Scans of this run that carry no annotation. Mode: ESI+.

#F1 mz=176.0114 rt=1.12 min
89.9845, 54
97.9931, 252
98.9938, 65
100.8520, 54
101.0013, 151
101.0200, 55
106.9974, 358
110.9937, 51
115.8553, 65
116.0045, 559
116.9741, 54
117.0020, 69
119.9996, 69
122.9474, 49
125.0087, 61
137.0005, 1000
137.9966, 104
138.9475, 107
139.0656, 59
139.8530, 68
140.0077, 72
140.9614, 47
146.0051, 586
147.0032, 101
149.9987, 51
156.9613, 176
158.0056, 105
158.1130, 45
158.9677, 97
174.1339, 59

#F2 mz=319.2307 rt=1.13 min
116.9655, 38
123.0438, 48
152.9529, 39
162.8557, 37
162.9728, 1000
163.0361, 62
163.0758, 29
163.9795, 81
167.0003, 56
180.9359, 35
180.9816, 258
184.9875, 46
198.9864, 41
203.9982, 76
210.9790, 51
215.0341, 39
226.9209, 39
228.8769, 37
232.9205, 31
239.0198, 35
240.9849, 396
241.0674, 39
241.9829, 59
242.9789, 67
245.9341, 40
291.1313, 46
317.1228, 42
319.2301, 86

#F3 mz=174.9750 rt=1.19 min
89.9749, 135
97.0409, 96
97.9910, 209
98.9956, 109
106.9981, 857
107.0534, 53
107.9876, 130
116.0043, 1000
117.8474, 113
119.9983, 113
120.9530, 96
122.9465, 79
125.0081, 218
128.0094, 111
129.9897, 120
132.0034, 128
134.9397, 100
136.9993, 412
137.0449, 109
137.9990, 186
138.9526, 231
140.9588, 111
142.0337, 135
146.0045, 613
150.0204, 96
156.1047, 85
156.9597, 278
157.9635, 98
158.0203, 135
158.1104, 77
158.9575, 182
169.0136, 107
174.9721, 297

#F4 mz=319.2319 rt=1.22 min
121.0997, 55
162.9715, 1000
163.9751, 118
164.9697, 92
168.9231, 49
173.0091, 47
180.9822, 416
182.9734, 50
185.1010, 58
198.9934, 63
204.0019, 55
206.2328, 45
231.9977, 63
239.0934, 51
240.9863, 525
241.1402, 64
242.9837, 111
243.0210, 69
246.1117, 46
258.9942, 50
275.9404, 45
316.2224, 49
317.2110, 46

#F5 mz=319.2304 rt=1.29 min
116.9633, 64
134.9791, 68
147.9411, 80
162.9716, 1000
163.9344, 75
163.9754, 181
164.9689, 124
167.0067, 71
180.9826, 508
181.9814, 110
190.9688, 76
204.9943, 62
206.0843, 82
240.9862, 728
241.9851, 87
242.9900, 213
243.0212, 87
244.9705, 75
258.9962, 165
274.9662, 73
317.2184, 89

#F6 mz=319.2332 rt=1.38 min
106.9911, 84
134.9445, 76
137.0000, 54
137.0614, 91
140.9709, 95
162.9714, 1000
164.9672, 188
165.9538, 65
176.0063, 65
180.9833, 330
181.9899, 73
198.9976, 74
201.0004, 80
203.9975, 146
213.0162, 62
214.9874, 60
226.0254, 62
238.9798, 51
240.9872, 591
241.9862, 132
242.9807, 191
249.9361, 74
257.2511, 82
258.9972, 133
278.9044, 66
283.0078, 54
285.0136, 80
286.1707, 48
317.0129, 54
317.2008, 52

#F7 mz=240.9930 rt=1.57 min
97.9668, 55
106.0011, 78
134.9839, 74
147.9485, 58
162.9718, 1000
163.9764, 183
164.9657, 65
165.0092, 59
169.0191, 52
177.0245, 71
180.9494, 53
180.9828, 286
197.9753, 87
198.9977, 69
200.9454, 66
202.9592, 64
204.0040, 94
215.9458, 61
219.1161, 82
237.0149, 87
238.1499, 53

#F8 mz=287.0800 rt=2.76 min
91.0619, 202
123.0813, 206
129.0556, 273
131.0585, 206
136.0449, 206
136.9868, 231
137.0566, 227
148.0839, 256
157.0506, 240
159.0128, 202
167.0530, 256
169.0603, 227
169.0836, 214
171.0849, 260
180.9840, 227
183.0650, 210
188.0590, 231
193.0815, 202
194.0534, 218
197.9909, 206
207.0585, 382
208.0950, 210
209.1154, 1000
210.1167, 328
211.0952, 214
213.0568, 202
215.1478, 218
220.0744, 315
221.0499, 273
225.0090, 210
230.9562, 231
241.1260, 223
249.1060, 227
253.1019, 298
254.0972, 298
268.0791, 256

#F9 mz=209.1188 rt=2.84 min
91.0486, 298
104.9564, 305
109.0991, 285
119.0323, 450
121.0997, 278
123.0790, 331
124.0347, 292
131.0881, 292
132.0126, 325
134.0949, 331
139.0091, 292
145.1054, 311
146.0467, 371
147.0884, 345
147.1142, 358
149.0178, 252
151.0077, 411
151.0691, 808
153.0389, 318
154.9431, 298
155.0869, 338
157.0088, 338
163.1148, 305
165.0879, 325
165.1112, 285
169.9179, 292
179.0132, 318
187.0613, 345
189.1239, 417
191.1036, 1000
192.1147, 358
199.0283, 278
202.0894, 318
207.0540, 311
207.1027, 311

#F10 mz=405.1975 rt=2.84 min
136.0542, 373
152.0630, 507
167.0735, 430
171.0640, 387
173.0717, 373
179.0425, 387
191.0666, 387
195.0639, 394
209.0377, 430
210.1182, 634
211.0887, 373
216.0566, 380
229.0898, 451
245.1043, 430
253.0797, 401
257.0753, 415
262.1099, 387
263.1324, 458
270.0803, 380
271.1247, 415
275.1080, 394
276.0893, 423
277.1486, 415
282.0340, 465
295.1213, 465
299.1194, 430
305.0333, 408
310.1576, 387
327.1567, 401
357.1204, 401
369.0971, 408
371.1687, 535
383.0806, 444
383.1585, 401
389.1916, 873
403.1712, 1000

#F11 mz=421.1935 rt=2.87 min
95.0474, 306
95.0843, 288
111.0766, 274
121.0645, 420
189.0926, 283
191.0683, 694
192.0289, 306
203.0967, 329
207.0267, 306
209.1122, 438
220.1036, 415
221.0435, 288
223.0916, 342
228.0871, 283
234.0574, 288
241.1019, 552
245.0541, 507
245.1122, 434
262.1353, 292
289.1360, 429
296.0174, 297
299.1228, 306
302.1441, 297
307.1133, 374
310.9955, 283
317.1320, 278
318.1366, 429
319.1571, 443
321.1291, 361
345.1273, 493
375.1422, 365
403.2648, 288
405.1262, 429
407.1229, 288
419.1649, 1000
419.2377, 470

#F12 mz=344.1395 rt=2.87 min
107.0519, 611
109.0633, 611
121.0273, 678
133.0596, 645
148.0110, 700
149.0613, 800
155.0867, 722
164.0564, 645
165.0238, 611
169.1247, 667
171.0801, 767
173.0924, 656
175.0119, 578
177.0556, 867
182.0751, 678
185.0415, 711
189.0097, 645
192.0620, 656
197.1065, 600
198.8007, 611
205.0823, 611
207.0680, 589
213.0535, 589
213.0897, 700
217.1196, 1000
223.0722, 622
224.1049, 756
225.0743, 622
265.0897, 578
266.1561, 633
270.0701, 678
275.0119, 589
311.1610, 611
326.1162, 745
342.0597, 578
342.1341, 611

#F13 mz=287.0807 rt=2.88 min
93.0663, 81
127.0541, 82
132.9967, 85
133.0666, 80
135.1131, 78
143.0364, 93
151.0093, 78
153.0960, 88
162.0970, 84
163.0715, 84
164.9833, 84
189.0732, 173
190.0319, 97
193.0471, 402
205.0876, 80
206.1173, 88
207.0303, 128
207.0577, 140
208.0718, 88
209.0817, 84
209.1123, 1000
210.1174, 91
211.0534, 520
212.0613, 80
213.0341, 133
221.0851, 150
225.0404, 136
241.1041, 96
244.1267, 93
247.1244, 88
249.1026, 92
251.1286, 115
267.0142, 88
269.1093, 125
270.1259, 80
285.2777, 121

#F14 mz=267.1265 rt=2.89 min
106.0747, 325
115.0553, 276
131.0470, 266
131.0819, 261
140.0317, 384
143.0723, 330
151.0778, 335
157.0463, 601
159.0277, 290
161.0546, 379
165.0554, 310
171.0667, 823
175.1111, 271
179.9971, 320
180.0318, 290
187.0802, 315
189.0757, 684
191.0675, 414
193.0812, 374
199.0535, 305
202.8397, 394
205.0956, 354
207.0395, 271
208.1062, 295
209.0831, 271
222.0658, 310
225.0403, 369
229.1206, 325
231.0962, 261
239.1149, 281
247.1337, 527
249.1088, 674
249.1489, 379
251.1307, 473
265.1056, 384
265.1389, 1000

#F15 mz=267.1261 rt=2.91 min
97.0659, 240
107.0838, 187
110.1286, 187
115.0381, 197
121.0627, 352
125.0633, 214
131.0609, 191
135.0641, 230
135.0775, 322
143.0674, 362
145.1068, 194
149.0204, 230
151.0706, 247
157.0481, 306
162.0441, 210
167.0814, 194
167.1046, 335
171.0649, 497
185.0417, 296
191.0654, 1000
209.0783, 586
218.1537, 217
219.1080, 214
219.1345, 316
221.1234, 194
227.1069, 194
229.9502, 224
231.1016, 243
233.1127, 385
239.0569, 201
248.1326, 191
249.1055, 250
249.1516, 224
250.1156, 220
265.1132, 299
265.1416, 444

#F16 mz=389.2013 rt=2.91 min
91.0525, 275
98.9285, 248
118.9499, 248
125.0566, 294
143.1058, 275
149.0263, 289
151.1075, 248
169.0864, 280
170.0791, 321
177.0377, 261
178.0986, 266
188.0810, 312
192.9130, 257
195.0989, 431
200.0773, 266
201.0836, 252
202.1434, 248
213.0867, 248
215.1006, 298
219.1021, 445
223.0936, 252
227.0979, 248
244.0992, 271
249.0811, 280
289.1189, 294
291.1178, 468
303.1344, 307
314.1244, 275
333.1240, 271
333.2076, 252
339.1559, 316
369.1702, 275
371.1853, 720
376.1746, 280
387.0946, 261
387.1773, 1000

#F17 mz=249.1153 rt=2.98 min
107.0817, 578
117.0667, 674
118.9433, 614
121.0997, 590
129.0340, 578
129.0684, 614
134.0673, 795
143.0319, 698
143.0890, 578
149.0325, 614
149.0581, 602
150.0669, 783
161.0564, 1000
163.0678, 663
167.1041, 602
173.0918, 663
177.0614, 663
183.0301, 687
187.0832, 819
187.1241, 590
192.0265, 698
192.0651, 578
193.0829, 626
201.1682, 578
202.1292, 614
207.1315, 771
217.1142, 879
222.1017, 735
224.0398, 663
227.0738, 747
229.0757, 614
230.0890, 698
231.1348, 916
232.0373, 711
237.1248, 722
247.1328, 807

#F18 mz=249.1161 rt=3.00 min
109.0617, 870
119.0844, 630
126.0534, 950
132.0950, 520
134.0281, 630
135.0763, 530
135.1179, 600
143.0829, 640
147.0794, 570
147.1163, 570
154.0316, 760
155.1055, 950
159.0555, 680
163.0081, 550
165.0448, 530
169.0319, 560
171.0224, 660
173.1346, 540
176.0353, 720
177.1647, 540
179.0533, 550
179.0905, 580
185.0856, 680
186.0821, 530
189.0851, 550
191.0946, 590
194.0867, 530
195.0973, 530
199.0228, 680
201.1667, 590
215.1040, 590
219.1011, 800
231.1339, 780
237.0330, 550
247.0893, 1000
247.1277, 670

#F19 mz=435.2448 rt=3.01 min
121.1020, 553
125.0588, 315
144.9520, 325
150.0888, 294
156.0874, 305
159.0856, 330
163.0513, 330
165.1266, 294
169.0733, 305
177.0508, 305
177.0932, 538
181.1152, 299
193.0870, 406
204.0777, 299
206.0929, 462
206.1301, 305
213.0539, 320
222.0779, 345
235.0912, 376
249.1123, 310
256.1254, 305
267.0438, 416
283.1148, 320
291.1214, 299
314.1030, 462
317.1698, 411
320.0641, 299
338.0752, 345
346.1704, 299
354.3277, 330
371.1689, 310
403.1740, 756
403.2058, 371
428.7315, 305
433.2165, 1000
433.2550, 548

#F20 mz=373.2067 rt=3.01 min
109.0576, 220
116.9633, 220
117.0688, 228
121.0647, 241
145.0934, 232
155.1009, 216
159.0781, 357
161.0927, 232
179.0666, 220
181.0509, 282
187.0423, 224
190.0925, 237
193.1009, 274
195.1029, 249
210.1039, 220
216.0626, 456
219.0864, 220
240.0578, 274
247.1436, 228
259.0930, 220
261.1121, 336
263.1164, 220
293.1382, 257
294.1409, 224
302.1239, 224
313.1513, 241
315.0632, 224
325.1727, 228
335.1939, 232
351.1989, 257
353.1061, 228
355.1825, 701
356.2222, 241
357.2014, 477
366.6694, 237
371.1845, 1000

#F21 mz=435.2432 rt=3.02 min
117.0667, 435
141.0347, 473
155.1415, 435
165.0536, 489
177.0535, 435
179.0693, 481
183.0307, 443
195.0140, 428
203.1020, 626
210.1126, 443
215.1158, 435
216.0831, 504
225.0360, 428
235.1004, 458
237.1066, 550
242.1130, 542
251.1236, 885
257.1266, 428
263.1229, 695
286.1504, 466
291.1346, 473
317.1724, 565
341.1489, 443
350.6807, 496
354.1981, 565
355.1900, 443
357.2027, 977
360.1549, 473
387.1430, 473
389.1192, 489
403.1737, 641
403.2337, 565
414.7047, 435
432.2419, 435
433.1195, 626
433.2160, 1000

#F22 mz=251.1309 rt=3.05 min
71.0404, 48
93.0709, 48
107.0095, 65
110.0179, 47
111.0809, 48
121.0647, 49
122.9002, 49
123.0415, 50
123.9949, 53
131.9692, 48
134.0949, 48
145.0636, 67
147.0784, 58
152.1219, 48
158.0755, 57
159.0843, 59
161.0345, 53
169.0152, 55
171.1120, 52
174.0971, 47
175.8161, 48
183.1000, 53
184.0708, 47
187.0749, 58
187.1066, 66
189.0907, 165
190.0952, 56
205.0819, 79
207.0941, 88
208.1466, 53
209.0521, 55
209.1586, 50
211.0829, 49
233.1512, 86
235.1339, 102
249.1086, 1000

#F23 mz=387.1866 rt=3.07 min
92.0560, 230
97.0625, 241
99.0412, 303
121.0986, 230
129.0564, 230
137.0262, 253
151.0720, 323
165.1239, 237
177.0506, 366
177.0939, 249
181.1204, 331
186.9768, 241
191.1062, 249
203.1424, 261
203.1772, 276
211.1088, 389
213.0856, 257
215.1009, 319
243.1357, 331
257.1496, 448
285.1433, 424
286.1537, 401
295.1724, 269
303.1170, 343
304.1682, 249
306.1778, 308
308.9782, 257
317.0479, 245
343.1497, 1000
357.1729, 296
359.1240, 245
369.1237, 249
369.1668, 389
370.2523, 443
371.1827, 303
385.1594, 455

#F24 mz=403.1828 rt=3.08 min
111.0787, 434
123.0789, 409
152.0383, 365
154.0623, 421
159.0737, 484
161.8665, 365
203.0666, 566
204.0497, 384
208.0718, 396
209.0663, 528
211.0770, 371
215.0688, 365
219.0574, 365
219.0833, 384
221.0822, 447
223.0949, 591
280.1385, 371
285.1409, 516
300.1894, 371
301.1357, 629
303.1479, 415
304.1196, 390
313.1243, 478
318.1439, 403
321.1722, 384
345.1398, 421
357.1296, 717
359.1483, 1000
360.1492, 541
361.1583, 403
367.2104, 403
371.2010, 484
373.1612, 453
385.1591, 541
401.1172, 509
401.1584, 478

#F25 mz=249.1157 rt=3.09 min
95.0864, 301
101.0580, 254
112.1027, 249
112.9917, 263
115.0532, 249
119.0832, 373
123.0794, 292
128.0603, 258
133.0965, 435
135.0774, 345
137.0566, 287
143.0796, 292
145.0658, 268
148.0863, 258
151.0720, 249
162.0059, 263
179.0868, 321
184.0749, 373
191.0761, 340
191.1028, 469
194.0977, 325
199.9870, 301
206.1271, 292
207.1329, 330
213.1294, 249
214.1330, 412
215.0996, 536
217.0818, 321
219.0741, 292
224.1470, 278
225.0478, 282
229.1147, 254
231.1414, 292
233.1439, 412
247.1292, 1000
247.1668, 402

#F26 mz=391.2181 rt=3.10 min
129.0659, 104
133.0644, 134
133.0988, 83
139.0373, 122
143.0818, 84
151.0748, 120
169.0970, 95
185.0943, 114
191.0651, 94
221.0797, 178
229.0755, 82
258.1597, 115
261.1079, 123
275.1195, 125
285.1447, 159
286.1543, 128
288.1703, 84
291.1209, 111
297.1445, 84
297.1744, 93
303.1144, 138
303.1572, 126
304.1618, 183
305.1320, 156
306.1397, 93
343.1522, 476
345.1674, 576
346.1674, 189
355.1851, 183
356.1961, 139
357.1789, 84
371.1845, 103
373.1948, 321
388.1802, 99
389.1416, 164
389.1915, 1000

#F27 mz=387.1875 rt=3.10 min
91.0524, 245
117.0687, 169
137.0994, 148
141.0614, 162
148.9935, 173
151.0736, 180
155.1018, 145
161.0042, 263
181.0161, 155
199.1154, 145
219.0988, 185
221.0749, 173
229.0545, 155
235.0942, 226
262.1177, 231
269.1032, 166
269.1331, 141
287.1658, 249
288.1671, 196
289.1429, 199
299.1938, 210
300.0448, 152
305.1415, 404
307.1463, 145
312.1301, 155
316.1486, 155
341.1366, 192
343.1498, 1000
344.1474, 187
345.1611, 187
367.2030, 196
369.1661, 203
370.1737, 215
371.1781, 270
373.1985, 217
385.1595, 540

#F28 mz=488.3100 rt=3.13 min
116.0802, 414
131.0850, 485
135.0392, 406
135.0745, 414
143.0866, 414
156.0924, 492
158.0005, 414
170.9912, 406
187.0804, 476
195.0556, 438
195.1223, 430
209.0446, 485
239.0997, 461
249.1468, 414
251.1237, 1000
251.1565, 445
252.1308, 485
272.1220, 445
275.1260, 844
283.0847, 641
298.8497, 414
301.1468, 711
305.1794, 406
313.1865, 438
329.1542, 453
343.1331, 508
362.1367, 445
363.1259, 469
365.1426, 438
412.1945, 469
413.2665, 641
418.1812, 414
470.2851, 539
485.1750, 805
485.2734, 476
486.2518, 438

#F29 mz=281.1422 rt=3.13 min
93.0671, 639
103.0525, 629
117.0645, 577
128.0568, 598
133.0976, 536
142.0789, 577
147.0780, 546
148.0815, 577
151.1092, 629
161.1331, 557
163.0106, 598
163.0360, 557
165.0711, 567
177.0878, 546
187.0723, 536
189.0821, 546
193.0939, 917
194.0867, 577
200.1024, 536
204.0720, 712
204.1147, 619
205.1254, 1000
206.1214, 588
213.0684, 619
213.0887, 804
228.0525, 546
235.8669, 588
239.0893, 948
243.1018, 670
247.1653, 887
248.1268, 557
249.0368, 588
249.1102, 546
263.0872, 546
264.1342, 959
279.1939, 619

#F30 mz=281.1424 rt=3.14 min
93.0709, 533
121.0669, 433
123.0459, 433
123.0768, 425
133.0992, 433
142.0504, 575
142.0860, 425
144.1122, 533
147.0177, 500
159.1207, 500
161.0977, 450
164.0746, 450
169.1069, 517
173.0089, 491
185.0984, 475
193.0815, 1000
194.0506, 467
203.0998, 658
205.1262, 458
217.0789, 850
221.1219, 558
222.0867, 558
223.0959, 450
223.1365, 508
228.1036, 491
236.0993, 491
237.0820, 491
238.0913, 475
239.0864, 508
247.1358, 517
249.1248, 475
251.1047, 467
258.0848, 517
259.0482, 508
265.1380, 566
277.1719, 483

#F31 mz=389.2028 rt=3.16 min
136.9727, 129
169.0991, 126
175.0700, 145
187.1078, 141
191.0647, 280
219.0573, 145
221.0774, 253
229.1202, 115
231.0994, 127
246.1201, 190
247.0921, 114
255.1348, 272
261.1103, 142
276.1291, 135
284.1354, 201
285.1433, 535
302.1510, 233
303.1234, 248
305.1357, 337
315.1595, 149
317.1438, 126
319.1497, 195
341.1371, 161
343.1510, 1000
344.1534, 199
345.1647, 332
346.1731, 115
353.1672, 126
355.1902, 187
356.1908, 126
369.1375, 120
371.1789, 632
372.1854, 253
373.1945, 343
374.1989, 119
387.1761, 806

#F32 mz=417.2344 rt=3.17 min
105.0710, 423
121.0976, 423
133.0988, 431
155.0026, 469
167.0735, 515
173.0814, 446
179.0399, 423
187.0789, 446
189.0702, 431
193.0527, 523
195.0306, 423
196.0715, 554
197.0733, 431
201.1681, 431
202.1630, 423
206.1100, 415
207.1142, 777
209.0090, 423
210.0807, 439
217.0818, 439
222.0838, 523
224.0814, 500
224.9672, 423
231.0620, 485
239.0566, 415
245.1106, 423
266.0754, 462
274.1054, 469
287.1511, 454
291.1058, 485
301.1426, 639
302.1377, 685
314.6570, 446
339.1555, 423
371.1956, 454
415.2117, 1000

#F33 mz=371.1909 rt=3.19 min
95.0844, 269
109.0617, 458
116.0566, 245
133.0620, 240
149.1310, 321
165.0268, 274
165.0907, 283
177.0904, 259
179.0676, 259
184.1356, 302
189.0483, 288
213.1235, 325
219.1453, 481
227.0946, 288
232.0735, 316
241.1694, 250
244.1890, 420
255.1196, 321
257.0721, 245
275.1145, 240
277.1353, 245
278.0505, 325
289.0766, 269
291.1200, 552
315.1902, 359
320.1886, 264
323.1800, 311
327.1638, 240
333.2048, 264
337.1956, 349
348.1839, 274
353.1846, 274
355.1859, 707
369.1607, 1000
369.2138, 330
369.3342, 269

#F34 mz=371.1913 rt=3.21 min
117.0699, 326
126.0019, 316
129.0542, 354
141.1247, 440
144.0595, 258
145.1005, 431
151.0075, 282
159.1156, 268
160.1164, 278
164.0668, 301
167.0765, 263
183.1100, 268
203.1404, 258
218.1210, 282
219.0951, 263
225.0775, 278
237.1804, 321
240.1471, 301
244.1941, 416
248.1361, 263
250.9437, 268
253.1683, 278
266.0038, 321
268.2614, 263
291.2362, 297
301.1247, 282
317.1982, 502
323.8709, 354
325.1381, 301
334.0905, 278
335.2265, 445
345.2302, 263
349.1315, 335
355.1909, 594
369.1621, 1000
369.2267, 263

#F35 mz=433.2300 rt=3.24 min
135.0772, 321
143.0651, 288
148.9935, 288
149.0251, 288
151.0756, 549
167.0658, 304
177.1275, 304
183.0300, 331
189.0525, 288
189.1003, 505
219.0716, 342
239.1447, 337
243.0583, 288
249.1404, 359
259.0945, 321
273.1801, 304
292.1226, 418
293.1313, 299
301.1399, 598
303.1585, 283
312.1623, 288
327.1135, 293
329.1762, 293
354.2751, 288
355.1819, 299
359.1166, 315
372.1586, 331
373.1594, 304
387.1720, 369
389.1563, 315
389.1943, 1000
390.1929, 424
391.1907, 293
414.2262, 288
431.2054, 831
431.2535, 701

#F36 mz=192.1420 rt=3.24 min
91.0521, 119
91.0771, 91
92.0541, 156
103.0521, 115
106.9580, 103
107.0074, 88
107.0486, 95
109.0970, 99
117.0644, 88
119.0472, 1000
119.0909, 93
120.0463, 91
123.0768, 95
131.0851, 177
133.0529, 88
133.0965, 99
134.0350, 88
134.9398, 88
136.0843, 113
143.1032, 90
149.0581, 88
149.1004, 126
153.0364, 99
154.0278, 117
157.0861, 90
158.0530, 93
159.1167, 95
163.1148, 105
169.0124, 95
173.0981, 117
173.1316, 93
176.0564, 107
177.0693, 90
180.0926, 97
182.0753, 97
187.0423, 103

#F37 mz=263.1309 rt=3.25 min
91.0505, 621
97.0273, 526
111.0452, 631
121.0656, 589
129.0665, 537
143.0318, 526
147.0784, 610
148.0451, 716
149.0956, 537
156.0004, 758
156.0774, 516
157.0661, 537
162.0793, 558
166.0819, 758
173.1301, 568
174.1443, 537
176.0247, 747
179.1198, 579
183.0811, 737
183.1107, 558
193.0759, 631
199.1147, 568
199.1603, 610
211.1089, 579
213.1264, 537
219.1217, 947
220.1039, 610
220.1422, 526
223.0250, 663
223.0623, 821
235.1690, 526
242.0663, 547
247.1270, 537
248.1706, 547
261.1150, 1000
261.1444, 884

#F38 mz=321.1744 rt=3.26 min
119.0823, 514
131.0827, 311
149.0738, 288
150.1059, 311
153.0193, 350
155.0884, 350
160.0637, 350
162.0667, 350
162.9722, 644
171.0901, 373
174.1286, 356
177.0217, 339
177.0879, 401
180.0760, 316
181.0215, 322
187.1512, 299
192.0375, 316
201.0948, 333
204.1432, 294
217.0467, 305
217.1551, 509
231.0923, 322
233.1253, 311
242.0355, 322
245.1138, 350
259.0847, 492
265.0991, 328
276.8572, 373
283.1651, 345
287.2186, 373
290.0861, 333
297.0804, 407
301.2120, 1000
319.0811, 458
319.1485, 373
319.2237, 769

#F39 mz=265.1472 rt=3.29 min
111.0809, 248
119.0822, 365
121.0975, 269
135.0762, 252
135.1178, 287
137.0915, 361
137.1334, 226
149.0931, 356
161.0932, 265
164.0515, 339
167.0023, 330
167.0786, 252
171.0457, 243
179.1011, 269
192.1339, 235
197.1196, 230
201.0494, 261
202.0610, 239
206.0756, 261
211.0279, 243
215.0935, 365
218.1607, 248
221.0763, 239
221.1148, 243
231.1012, 222
241.0717, 295
242.0879, 230
244.0615, 239
245.1510, 339
247.1588, 374
249.1081, 417
249.1875, 395
259.0838, 282
262.9806, 226
263.1286, 1000
263.1552, 348

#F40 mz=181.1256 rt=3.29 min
104.0550, 621
107.0836, 517
110.0658, 621
111.0384, 655
114.0264, 655
119.0863, 667
120.9946, 437
121.0610, 644
122.0719, 563
123.0779, 632
124.0170, 621
125.0588, 621
125.9774, 575
133.0964, 632
135.0854, 736
135.1130, 759
136.9494, 563
137.0938, 586
138.0650, 667
139.0771, 575
141.0747, 759
141.9578, 494
145.0981, 690
148.0838, 437
151.0436, 425
151.0754, 690
152.9502, 425
153.1269, 724
156.1346, 517
160.0132, 460
162.1375, 517
162.9699, 920
163.0385, 586
163.1092, 1000
167.1069, 471
179.0691, 954

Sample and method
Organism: Cyanobacteria
MS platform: maXis
Preparation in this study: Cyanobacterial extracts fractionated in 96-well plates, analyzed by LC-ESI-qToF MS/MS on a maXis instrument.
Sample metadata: method: LC-ESI-qToF MS/MS, maXis
Data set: Cyanobacteria
